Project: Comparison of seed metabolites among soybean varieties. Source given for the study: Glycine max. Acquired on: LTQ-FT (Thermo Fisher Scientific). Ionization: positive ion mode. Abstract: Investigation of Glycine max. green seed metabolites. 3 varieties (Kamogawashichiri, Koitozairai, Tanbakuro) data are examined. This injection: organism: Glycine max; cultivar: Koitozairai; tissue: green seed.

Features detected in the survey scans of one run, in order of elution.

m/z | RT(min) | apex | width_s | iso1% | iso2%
1123.595 | 34.44 | 9.5e2 | 32 | - | -
625.291 | 34.44 | 8.1e2 | 40 | - | -
559.353 | 34.48 | 1.7e3 | 21 | 43 | -
609.267 | 34.48 | 1.6e3 | 58 | - | -
376.056 | 34.48 | 9.2e2 | 24 | - | -
378.030 | 34.52 | 2.3e3 | 44 | - | -
466.293 | 34.52 | 1.4e3 | 13 | - | -
811.375 | 34.52 | 1.2e3 | 44 | - | -
449.266 | 34.56 | 4.4e3 | 41 | - | -
266.232 | 34.56 | 2.3e3 | 24 | - | -
308.001 | 34.56 | 1.2e3 | 20 | - | -
923.199 | 34.60 | 1.5e3 | 19 | - | -
230.869 | 34.60 | 1.0e3 | 10 | - | -
308.169 | 34.63 | 4.2e3 | 10 | - | -
461.774 | 34.63 | 3.2e3 | 10 | 40 | -
923.282 | 34.63 | 3.1e3 | 16 | 236 | -
923.226 | 34.63 | 2.6e3 | 16 | 94 | -
461.697 | 34.63 | 2.1e3 | 12 | 89 | -
1494.788 | 34.63 | 2.0e3 | 48 | - | -
923.767 | 34.63 | 1.9e3 | 18 | 73 | -
230.871 | 34.63 | 1.8e3 | 10 | - | -
923.796 | 34.63 | 1.7e3 | 12 | 156 | -
461.690 | 34.63 | 1.6e3 | 12 | - | -
923.173 | 34.63 | 1.5e3 | 18 | - | -
462.272 | 34.63 | 1.5e3 | 18 | - | -
924.280 | 34.63 | 1.5e3 | 12 | 92 | -
923.874 | 34.63 | 1.3e3 | 11 | - | -
378.052 | 34.63 | 9.7e2 | 18 | - | -
461.716 | 34.66 | 5.6e3 | 16 | 66 | -
1384.748 | 34.66 | 5.5e3 | 10 | 110 | -
461.724 | 34.66 | 5.4e3 | 12 | 50 | -
924.619 | 34.66 | 5.2e3 | 12 | 21 | -
461.760 | 34.66 | 4.8e3 | 12 | 47 | -
307.838 | 34.66 | 4.8e3 | 12 | 52 | -
461.709 | 34.66 | 4.5e3 | 14 | 52 | -
307.825 | 34.66 | 4.1e3 | 14 | 48 | -
461.730 | 34.66 | 3.9e3 | 12 | - | -
307.822 | 34.66 | 3.8e3 | 16 | 52 | -
924.646 | 34.66 | 2.8e3 | 14 | - | -
307.829 | 34.66 | 2.2e3 | 12 | - | -
